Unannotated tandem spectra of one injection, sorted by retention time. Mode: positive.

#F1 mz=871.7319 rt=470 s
184.0739=0.17|813.6810=1.00|871.7341=0.12

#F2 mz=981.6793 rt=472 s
184.0719=0.14|787.6635=1.00|981.6902=0.21

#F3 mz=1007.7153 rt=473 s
184.0721=0.12|813.6778=1.00|1007.7030=0.20

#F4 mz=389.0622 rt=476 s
116.9678=0.28|134.9778=0.05|195.0360=1.00|371.0572=0.16|389.0644=0.06

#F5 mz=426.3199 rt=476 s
101.0600=0.11|159.0997=0.03|162.9480=0.08|217.1373=0.03|262.2575=0.04|264.2690=0.04|409.2726=0.06|409.2835=0.08|417.3141=0.22|426.3177=1.00

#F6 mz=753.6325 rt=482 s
59.0631=0.14|321.2099=0.15|362.2779=0.13|570.5328=0.04|612.5321=0.07|612.5895=0.06|633.4682=0.31|693.4904=1.00|693.5378=0.06|723.5780=0.26

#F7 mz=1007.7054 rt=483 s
184.0728=0.12|813.6800=1.00|1007.7077=0.19

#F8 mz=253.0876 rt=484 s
59.0634=0.43|88.9376=0.02|114.9526=0.02|116.9683=0.61|134.9789=0.05|152.9887=0.02|195.0359=1.00|253.0883=0.11

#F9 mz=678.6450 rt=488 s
59.0633=0.14|262.2503=0.01|262.2606=0.01|339.2922=0.10|602.5853=0.05|603.5198=0.01|603.5372=0.08|620.6092=0.01|678.6481=1.00

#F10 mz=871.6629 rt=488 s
184.0731=0.15|813.6798=1.00

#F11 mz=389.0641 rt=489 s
116.9679=0.27|134.9787=0.04|195.0357=1.00|371.0528=0.21|389.0614=0.06

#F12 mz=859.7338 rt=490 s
184.0728=0.15|801.6783=1.00|859.7299=0.15

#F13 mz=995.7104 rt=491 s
184.0725=0.14|801.6783=1.00|995.6996=0.23

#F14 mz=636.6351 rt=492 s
59.0629=0.17|264.2673=0.05|337.2773=0.10|339.2915=0.17|560.5693=0.04|601.5210=0.35|618.6143=0.25|619.3826=0.03|619.5127=0.03|636.6338=1.00

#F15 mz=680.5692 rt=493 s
59.0631=0.35|60.0656=0.03|439.2003=0.05|495.2622=0.20|551.3281=0.23|607.3871=0.30|663.4497=1.00

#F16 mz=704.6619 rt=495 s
59.0631=0.11|184.0745=0.08|185.0791=0.02|262.2531=0.01|359.2942=0.01|628.5968=0.02|646.6298=0.02|651.4445=0.01|702.4121=0.03|704.6627=1.00

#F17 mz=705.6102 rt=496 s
59.0632=0.24|60.0675=0.02|184.0718=0.08|185.0802=0.03|619.5476=0.02|629.6000=0.07|647.6299=0.01|688.5529=0.02|703.3861=0.02|705.6104=1.00

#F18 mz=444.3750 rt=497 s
59.0626=0.34|185.1208=0.07|250.1805=0.08|399.2478=0.14|409.2315=0.07|414.3149=0.07|427.2058=0.07|427.3225=0.31|427.3327=0.09|444.3771=1.00

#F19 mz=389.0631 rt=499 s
116.9686=0.24|134.9780=0.04|195.0359=1.00|371.0529=0.21|389.0667=0.07

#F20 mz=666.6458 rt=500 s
59.0628=0.05|282.2780=0.02|311.2928=0.04|337.2705=0.02|337.2908=0.01|369.3326=0.05|590.5698=0.02|631.5593=0.19|648.6279=0.12|666.6374=1.00

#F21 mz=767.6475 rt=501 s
59.0626=0.04|184.0745=0.12|185.0770=0.02|309.3093=0.03|493.3739=0.02|494.4153=0.05|707.5646=0.15|750.5417=0.05|750.6045=0.04|767.6504=1.00

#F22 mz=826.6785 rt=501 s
184.0734=0.29|654.6124=0.12|768.5869=0.02|778.6066=0.24|779.6046=0.02|815.6944=0.95|816.6946=0.07|826.6663=1.00

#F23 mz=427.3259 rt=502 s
101.0594=0.03|118.9203=0.02|162.9479=0.10|222.0188=0.08|232.9904=0.06|264.2667=0.07|410.2511=0.03|410.2826=0.04|418.3269=0.18|427.3294=1.00

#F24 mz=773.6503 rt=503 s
184.0719=0.09|264.2674=0.04|392.3812=0.02|614.6166=0.18|632.6266=0.69|712.5945=0.02|755.6404=0.08|773.6415=1.00

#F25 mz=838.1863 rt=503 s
184.0716=0.03|614.6187=0.02|654.6113=0.65|655.6136=0.30|778.6010=1.00|779.6050=0.65|838.1770=0.10

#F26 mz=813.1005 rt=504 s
184.0733=0.05|264.2689=0.33|282.2788=0.03|614.6226=0.14|616.6380=0.03|632.6331=0.46|633.6334=0.03|650.6455=0.05|794.6848=1.00|795.6880=0.07

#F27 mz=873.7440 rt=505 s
184.0738=0.16|815.6983=1.00|873.7493=0.14

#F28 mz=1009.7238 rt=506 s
184.0736=0.12|815.6985=1.00|1009.7242=0.18

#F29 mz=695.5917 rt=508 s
59.0637=0.10|579.5305=0.03|580.5374=0.88|632.6331=0.02|638.3019=0.02|650.6421=0.04|653.3158=0.06|654.3215=0.51|678.4777=0.02|695.5813=1.00

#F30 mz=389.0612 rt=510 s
116.9680=0.25|134.9775=0.03|195.0359=1.00|371.0535=0.18|389.0656=0.06

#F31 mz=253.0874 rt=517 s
59.0634=0.41|88.9378=0.03|116.9685=0.68|134.9796=0.05|152.9897=0.03|195.0364=1.00|253.0893=0.10

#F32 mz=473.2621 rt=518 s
59.0627=0.28|116.9687=0.15|134.9768=0.11|195.0352=0.61|200.0607=0.08|201.0499=0.04|237.0830=0.51|279.0916=0.14|412.9691=0.05|473.2638=1.00

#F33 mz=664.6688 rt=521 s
59.0631=0.13|278.2859=0.04|279.2870=0.11|297.2950=0.05|552.3433=0.04|628.6353=0.04|629.5377=0.08|646.6351=0.45|647.5477=0.12|664.6649=1.00

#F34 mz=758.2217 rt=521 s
184.0731=0.35|221.0834=0.03|281.0521=0.16|326.9628=0.02|341.0159=0.07|355.0678=0.05|415.0411=0.04|429.0867=0.08|503.1022=0.15|758.2177=1.00

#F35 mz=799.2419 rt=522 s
59.0650=0.04|184.0724=0.15|217.0178=0.54|411.0447=1.00|587.0317=0.02|587.0499=0.06|605.0697=0.31|782.5515=0.05|799.2473=0.58

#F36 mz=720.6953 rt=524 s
59.0632=0.07|184.0726=0.03|264.2655=0.01|369.3476=0.03|579.5345=0.14|644.6245=0.03|644.6475=0.02|685.4591=0.01|702.6730=0.01|720.6919=1.00

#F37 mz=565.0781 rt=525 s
116.9679=0.02|195.0359=0.23|268.9522=0.03|310.9927=0.07|329.0086=0.15|353.0536=0.04|371.0535=1.00|565.0790=0.07

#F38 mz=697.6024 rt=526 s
59.0628=0.19|293.2128=0.08|294.2066=0.05|311.2199=0.05|369.3475=0.37|370.3546=0.46|582.5394=0.05|618.6147=0.08|680.5574=0.12|697.6045=1.00

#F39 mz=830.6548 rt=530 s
116.9673=0.03|184.0728=1.00|185.0760=0.09|195.0358=0.56|618.6106=0.04|771.4938=0.03|812.6990=0.03

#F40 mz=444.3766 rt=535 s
59.0643=0.57|195.0368=0.08|399.2427=0.31|427.3046=1.00|427.3786=0.24

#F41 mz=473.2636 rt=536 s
59.0622=0.19|116.9672=0.21|134.9767=0.01|195.0363=0.66|237.0826=0.41|279.0901=0.22|281.1353=0.02|413.3172=0.07|473.2602=1.00

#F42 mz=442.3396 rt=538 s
59.0513=0.03|117.0932=0.07|175.1348=0.19|233.1705=0.17|291.2251=0.06|323.0804=0.09|425.2424=0.02|425.3083=1.00|425.3740=0.04|425.3953=0.19

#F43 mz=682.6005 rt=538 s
367.3347=0.32|383.3127=0.28|385.3445=0.49|409.3352=0.32|577.5069=0.28|577.5300=0.12|609.3969=0.10|664.6577=0.35|665.4607=0.23|682.5921=1.00

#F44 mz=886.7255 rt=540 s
195.0352=0.17|237.0817=0.65|253.0919=0.07|575.5007=0.05|589.4831=0.14|599.4987=0.13|724.7160=0.08|851.7075=0.25|869.7151=0.08|886.7358=1.00

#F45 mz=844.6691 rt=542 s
116.9681=0.03|184.0733=0.06|195.0363=0.67|632.6352=0.04|786.5989=0.13|844.6714=1.00

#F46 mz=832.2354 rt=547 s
184.0736=0.13|221.0847=0.04|281.0503=0.06|341.0184=0.03|355.0696=0.26|415.0407=0.04|503.1044=0.06|649.5113=0.04|773.5043=0.07|832.2394=1.00

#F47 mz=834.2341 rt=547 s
184.0729=0.17|355.0708=0.16|356.0692=0.07|357.0703=0.08|547.4656=0.06|561.4490=0.06|575.4998=0.13|651.5333=0.08|817.6983=0.07|834.2368=1.00

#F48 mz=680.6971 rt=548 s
59.0621=0.05|367.3376=0.12|369.3510=1.00|439.2036=0.09|495.2639=0.20|551.3293=0.19|607.3889=0.29|645.5579=0.32|663.4540=0.67|680.6976=0.38

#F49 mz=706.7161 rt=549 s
184.0722=0.06|273.2584=0.05|367.3363=0.05|369.3501=1.00|629.5316=0.06|647.5212=0.10|671.5800=0.32|689.6022=0.11|689.7254=0.07|706.7229=0.33

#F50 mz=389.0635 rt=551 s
116.9684=0.27|134.9789=0.03|152.9902=0.02|195.0358=1.00|371.0529=0.20|389.0612=0.07

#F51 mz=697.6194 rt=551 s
59.0631=0.33|297.2713=0.24|312.2938=0.30|370.3512=0.32|634.6268=0.42|634.6613=0.78|652.6492=0.88|652.6797=0.68|679.6733=1.00|679.7098=0.44

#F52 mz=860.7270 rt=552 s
195.0348=0.07|561.4480=0.18|563.4640=0.21|573.4822=0.08|575.5020=0.09|587.4636=0.09|589.4773=0.09|601.5145=0.30|843.7056=0.13|860.7260=1.00

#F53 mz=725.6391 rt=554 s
59.0635=0.13|195.0339=0.01|542.4802=0.03|666.4731=0.04|666.5012=0.01|667.2264=0.01|690.6427=0.01|708.6643=0.01|723.3953=0.01|725.6417=1.00

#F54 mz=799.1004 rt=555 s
217.0169=0.60|262.2511=0.04|393.0349=0.03|411.0442=1.00|500.4727=0.03|500.4920=0.03|587.0546=0.04|605.0742=0.32|780.7196=0.22|799.1030=0.14

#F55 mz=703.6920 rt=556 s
184.0737=0.07|360.3523=0.07|369.3432=0.01|563.4507=0.01|640.6227=0.16|662.3731=0.01|685.5468=0.01|686.5186=0.01|701.4378=0.01|703.6913=1.00

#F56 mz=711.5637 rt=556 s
343.2238=0.06|411.3522=0.04|412.3531=0.05|437.3581=0.03|438.3656=0.08|578.5164=0.08|606.5463=0.03|648.6801=0.03|693.6850=0.03|711.5616=1.00

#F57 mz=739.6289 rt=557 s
59.0630=0.07|680.6162=0.34|680.6501=0.04|681.6341=0.24|704.5311=0.05|739.6237=1.00

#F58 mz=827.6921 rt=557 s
59.0628=0.03|184.0706=0.13|195.0321=0.04|681.5982=0.03|762.5109=0.03|767.5659=0.14|769.6074=0.14|785.5906=0.03|792.7095=0.07|827.6830=1.00

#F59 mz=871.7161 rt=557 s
59.0645=0.02|184.0721=0.10|195.0355=0.04|590.5065=0.03|615.4786=0.03|615.5013=0.02|640.6370=0.09|813.5953=0.07|813.6494=0.16|871.7197=1.00

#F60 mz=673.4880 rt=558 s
358.3422=0.22|370.3572=0.09|371.3553=0.04|479.3168=0.03|638.6159=1.00|640.6473=0.03|656.6278=0.03

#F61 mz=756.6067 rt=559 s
184.0733=0.03|337.2408=0.20|355.2488=0.05|397.2914=0.04|416.3063=0.02|636.5369=0.02|679.5541=0.01|696.5856=0.42|714.5860=0.01|756.6022=1.00

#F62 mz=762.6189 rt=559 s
184.0731=0.07|465.3929=0.13|491.4120=0.11|519.4337=0.04|545.4565=0.03|573.4859=0.11|601.5139=0.04|680.6163=0.86|702.5972=0.04|762.6154=1.00

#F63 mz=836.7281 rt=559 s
523.4683=0.02|537.4484=0.25|549.4863=0.17|563.4651=0.16|565.4814=0.11|577.5162=0.06|591.4949=0.09|597.4827=0.04|819.6937=0.05|836.7203=1.00

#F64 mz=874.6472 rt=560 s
195.0372=0.02|217.0174=0.41|575.4744=0.03|680.6168=0.90|874.6423=1.00

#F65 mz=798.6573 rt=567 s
217.0167=0.06|411.0448=0.10|499.3780=0.03|501.3932=0.09|525.3915=0.13|527.4070=0.03|575.5009=0.38|577.5131=0.05|605.0726=0.04|798.6492=1.00

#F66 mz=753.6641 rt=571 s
59.0628=0.15|369.3564=0.03|370.3615=0.02|509.4487=0.01|551.4995=0.02|736.5850=0.01|753.6655=1.00

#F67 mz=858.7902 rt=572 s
184.0731=0.09|195.0357=0.06|313.2719=0.05|547.4698=0.90|549.4853=1.00|575.5009=0.24|599.5004=0.61|601.5201=0.05|627.5310=0.07|841.6866=0.36

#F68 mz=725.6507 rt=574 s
59.0634=0.08|195.0346=0.07|452.3780=0.03|666.4885=0.05|689.6947=0.04|690.6249=0.05|707.6664=0.05|707.7102=0.16|708.4753=0.03|725.6556=1.00

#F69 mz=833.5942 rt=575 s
184.0719=0.05|195.0360=0.30|576.5131=0.03|602.5153=0.07|604.5349=0.07|650.5226=0.03|774.5000=0.03|815.7700=0.02|816.6743=0.03|833.5907=1.00

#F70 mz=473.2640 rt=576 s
59.0630=0.19|59.0776=0.05|116.9678=0.09|195.0365=1.00|237.0813=0.64|279.0927=0.33|413.3189=0.14|473.2649=0.91

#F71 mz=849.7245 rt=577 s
59.0625=0.03|550.4861=0.02|562.4653=0.02|590.4816=0.03|602.5128=0.04|632.4856=0.02|814.7513=0.06|832.6727=0.02|846.9732=0.03|849.7226=1.00

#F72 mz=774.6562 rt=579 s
161.1319=0.04|184.0715=0.06|477.4897=0.02|501.3896=0.31|529.4175=0.02|551.5011=0.68|739.6470=0.02|756.5426=0.02|769.6537=0.03|774.6519=1.00

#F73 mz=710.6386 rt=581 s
369.3544=0.04|395.3632=0.05|413.3760=0.19|439.3397=0.05|669.2261=0.11|669.2465=0.04|675.4455=0.08|675.6104=0.06|692.6913=0.07|710.6392=1.00

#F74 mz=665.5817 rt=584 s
195.0333=0.17|296.3308=0.08|369.3561=0.84|370.3683=0.18|630.5345=0.30|630.5699=0.30|647.6383=0.39|647.6603=0.45|648.5222=0.54|665.5767=1.00

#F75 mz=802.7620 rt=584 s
184.0721=0.18|264.2690=0.18|502.4900=0.13|505.4220=0.12|522.5187=0.08|547.4690=0.09|573.4819=0.09|601.5181=0.23|784.7473=1.00|802.7601=0.44

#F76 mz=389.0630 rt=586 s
116.9682=0.27|134.9784=0.04|195.0358=1.00|371.0534=0.16|389.0670=0.06

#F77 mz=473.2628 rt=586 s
59.0628=0.18|116.9686=0.10|195.0361=0.47|237.0789=0.55|279.0929=0.21|473.2609=1.00

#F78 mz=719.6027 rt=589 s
59.0630=0.12|195.0327=0.04|370.3411=0.15|702.6004=0.10|719.6044=1.00

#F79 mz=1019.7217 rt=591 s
116.9678=0.06|195.0344=1.00|674.5063=0.04|1019.7209=0.96

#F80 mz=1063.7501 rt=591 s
116.9662=0.05|195.0351=0.80|237.0826=0.09|238.0907=0.02|821.6388=0.03|847.6556=0.04|869.7209=0.03|873.6732=0.04|874.6830=0.02|1063.7400=1.00

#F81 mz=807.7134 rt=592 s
59.0632=0.11|184.0726=0.02|195.0377=0.01|508.4408=0.01|549.4713=0.01|624.5031=0.01|748.5167=0.02|807.7166=1.00

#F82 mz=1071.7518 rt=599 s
116.9688=0.05|195.0361=0.99|1071.7487=1.00

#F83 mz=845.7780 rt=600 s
546.4565=0.23|547.4684=0.75|548.4709=1.00|550.4877=0.26|572.4721=0.18|573.4839=0.50|574.4869=0.82|599.4999=0.39|600.5026=0.78|828.7094=0.65

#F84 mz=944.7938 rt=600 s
337.2736=0.12|339.2888=0.08|597.4835=0.11|599.5004=0.52|623.4999=1.00|625.5150=0.36|645.4833=0.10|647.4997=0.25|649.5130=0.12|927.7387=0.36

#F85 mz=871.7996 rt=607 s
572.4738=0.26|573.4860=0.54|574.4886=0.86|575.5012=0.65|576.5036=1.00|597.4858=0.44|598.4894=0.84|599.5013=0.22|600.5045=0.50|854.7266=0.92

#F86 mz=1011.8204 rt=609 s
59.0621=0.06|195.0352=0.06|825.7189=0.03|849.6946=0.05|925.7189=0.13|926.7134=0.12|929.7234=0.03|951.6907=0.29|994.8351=0.03|1011.8064=1.00

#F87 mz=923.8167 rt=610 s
576.5043=0.34|599.5000=0.18|600.5051=0.36|602.5184=0.26|624.5032=0.35|625.5153=0.39|626.5198=0.79|650.5186=0.21|652.5344=0.22|906.7563=1.00

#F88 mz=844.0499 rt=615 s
535.4852=0.58|544.5297=0.71|544.5551=0.46|546.5646=0.82|549.4951=1.00|563.5031=0.51|572.5820=0.33|577.5200=0.60|599.5027=0.40|826.7984=0.42

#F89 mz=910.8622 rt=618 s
563.5035=0.26|589.5176=0.81|601.5155=0.18|611.4995=0.33|612.6060=0.19|613.5167=0.21|625.5173=0.23|637.5184=0.17|892.8438=1.00|893.7555=0.47

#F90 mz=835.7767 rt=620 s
536.4752=0.53|537.4871=0.42|538.4898=0.77|550.4902=0.31|561.4868=0.49|562.4900=1.00|564.5065=0.50|575.5020=0.38|576.5056=0.87|578.5213=0.37

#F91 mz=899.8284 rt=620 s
575.5013=0.18|576.5049=0.31|599.5009=0.66|600.5037=0.95|601.5160=0.72|602.5185=1.00|603.5331=0.31|604.5355=0.55|626.5206=0.36|882.7585=0.96

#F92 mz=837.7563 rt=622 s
59.0628=0.04|523.4685=0.08|537.4802=0.03|538.4866=0.04|549.4821=0.11|551.5001=0.08|564.5026=0.04|577.5140=0.11|578.5255=0.05|837.7568=1.00

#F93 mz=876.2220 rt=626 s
575.5021=0.61|576.5051=0.95|577.5155=0.57|578.5199=0.81|579.5247=0.09|601.5179=0.54|602.5207=1.00|603.5295=0.19|604.5366=0.18|858.7618=0.16

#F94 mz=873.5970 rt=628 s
552.5050=0.51|574.4889=0.35|575.4998=0.77|576.5045=1.00|577.5165=0.44|578.5202=0.36|599.4963=0.31|600.5047=0.96|601.5169=0.36|856.7455=0.66

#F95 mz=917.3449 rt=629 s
611.8773=0.15|612.8820=1.00|613.8895=0.72|614.8937=0.09|917.3392=0.86

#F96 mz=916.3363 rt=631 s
59.0632=0.02|610.8718=0.07|611.8777=0.70|612.8846=0.64|613.8901=0.25|614.8930=0.03|916.3354=1.00

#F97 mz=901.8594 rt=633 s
577.5178=0.27|578.5211=0.44|599.5020=0.23|600.5058=0.43|601.5164=0.75|602.5193=1.00|603.5328=0.62|604.5350=0.88|628.5367=0.43|884.7745=0.66

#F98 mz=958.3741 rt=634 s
59.0623=0.05|577.5257=0.02|601.5072=0.01|603.5328=0.02|614.6411=0.02|631.6306=0.01|895.8631=0.01|940.8401=0.03|941.7901=0.02|958.3674=1.00

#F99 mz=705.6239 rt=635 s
59.0624=0.19|147.1190=0.06|184.0707=0.10|243.2121=0.09|245.2254=0.05|259.2432=0.05|273.2564=0.05|369.3528=0.67|687.4830=0.06|705.6180=1.00

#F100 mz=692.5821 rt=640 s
161.1329=0.02|369.3511=0.43|370.3546=1.00|371.3579=0.60|675.5955=0.02

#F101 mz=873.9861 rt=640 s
574.4979=0.29|574.5878=0.97|575.4990=0.63|576.5027=1.00|577.5164=0.55|599.5001=0.33|600.5051=0.57|601.5117=0.43|856.7546=0.26|856.8442=0.34

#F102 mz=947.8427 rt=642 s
88.0765=0.06|604.5207=0.08|611.8873=0.10|612.8892=0.08|643.9172=0.10|643.9576=0.05|644.9369=0.20|663.4319=0.04|665.4623=0.15|947.8468=1.00

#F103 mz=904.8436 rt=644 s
601.5172=0.08|602.5192=0.32|603.5272=0.60|604.5363=0.83|605.5404=1.00|606.5513=0.25|607.5550=0.32|630.5508=0.05|631.5565=0.09|887.7953=0.13

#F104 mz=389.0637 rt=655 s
116.9680=0.30|134.9781=0.05|152.9895=0.02|195.0359=1.00|371.0530=0.18|389.0628=0.06

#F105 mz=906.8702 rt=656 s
577.5157=0.37|579.5285=0.10|603.5310=0.14|604.5361=0.48|605.5411=0.72|606.5513=0.71|607.5569=1.00|609.5698=0.07|632.5654=0.07|633.5767=0.33

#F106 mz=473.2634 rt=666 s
59.0625=0.10|116.9679=0.15|134.9774=0.03|152.9872=0.02|195.0347=0.76|237.0835=1.00|279.0920=0.17|473.2646=0.73

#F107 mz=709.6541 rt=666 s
59.0626=0.35|59.0847=0.03|195.0324=0.01|649.4024=0.08|691.4638=0.05|709.6582=1.00

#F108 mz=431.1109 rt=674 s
116.9682=0.14|134.9795=0.04|195.0356=0.65|237.0828=1.00|431.1105=0.11

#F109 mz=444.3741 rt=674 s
59.0625=0.40|185.1129=0.12|250.1880=0.08|315.1726=0.08|384.2238=0.17|409.1440=0.07|427.1928=0.10|427.3061=0.09|427.3698=0.13|444.3801=1.00

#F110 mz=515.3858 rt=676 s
59.0635=0.21|116.9683=0.10|195.0381=0.34|217.0200=0.18|237.0831=0.30|238.9942=0.19|455.0111=0.24|457.1354=0.10|498.4706=0.10|515.3861=1.00

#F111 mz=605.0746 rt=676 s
217.0166=1.00|411.0443=0.96|588.3972=0.05|605.0705=0.12

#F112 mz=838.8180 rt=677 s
184.0748=0.05|537.5214=0.24|551.5038=0.14|565.5513=1.00|579.5357=0.11|593.5640=0.06|761.4984=0.07|773.5381=0.06|779.6028=0.08|821.7845=0.16

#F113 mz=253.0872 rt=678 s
59.0632=0.45|88.9370=0.03|114.9526=0.02|116.9682=0.69|134.9781=0.06|152.9894=0.03|195.0362=1.00|253.0885=0.12

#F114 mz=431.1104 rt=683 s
116.9680=0.15|134.9789=0.03|195.0354=0.66|237.0827=1.00|431.1087=0.08

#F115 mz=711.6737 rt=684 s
59.0622=0.45|195.0341=0.07|217.0130=0.07|369.3450=0.17|658.4204=0.10|676.4257=0.23|676.4527=0.23|676.4744=0.11|694.4445=0.21|711.6684=1.00

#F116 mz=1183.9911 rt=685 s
429.3708=0.89|430.3806=0.03|445.3663=0.27|503.4206=0.02|601.5129=0.02|884.7724=0.03|884.8118=0.02|1183.9890=1.00

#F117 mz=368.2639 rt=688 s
101.0609=0.35|102.1007=0.08|149.0213=0.12|195.0346=0.08|275.1688=0.10|307.9850=0.17|333.2844=0.22|350.1590=0.11|351.2119=0.17|351.2431=1.00

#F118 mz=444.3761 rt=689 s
59.0633=0.50|185.1123=0.08|217.0211=0.05|315.1833=0.15|362.1830=0.06|384.2047=0.10|384.2264=0.09|427.3201=0.07|427.3710=0.15|444.3760=1.00

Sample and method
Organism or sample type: Homo sapiens
Study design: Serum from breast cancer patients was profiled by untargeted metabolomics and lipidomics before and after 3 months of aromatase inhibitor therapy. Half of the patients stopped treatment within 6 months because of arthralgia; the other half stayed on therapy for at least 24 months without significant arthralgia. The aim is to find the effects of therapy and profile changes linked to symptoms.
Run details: treatment: aromatase inhibitor therapy; clinical group: no significant arthralgia, stayed on therapy; material: serum; time: 3 months; method: positive mode
Dataset: Metabolomics Workbench ST000695 - GNPS - Pilot metabolomics study of aromatase inhibitor associated arthralgias
Accession: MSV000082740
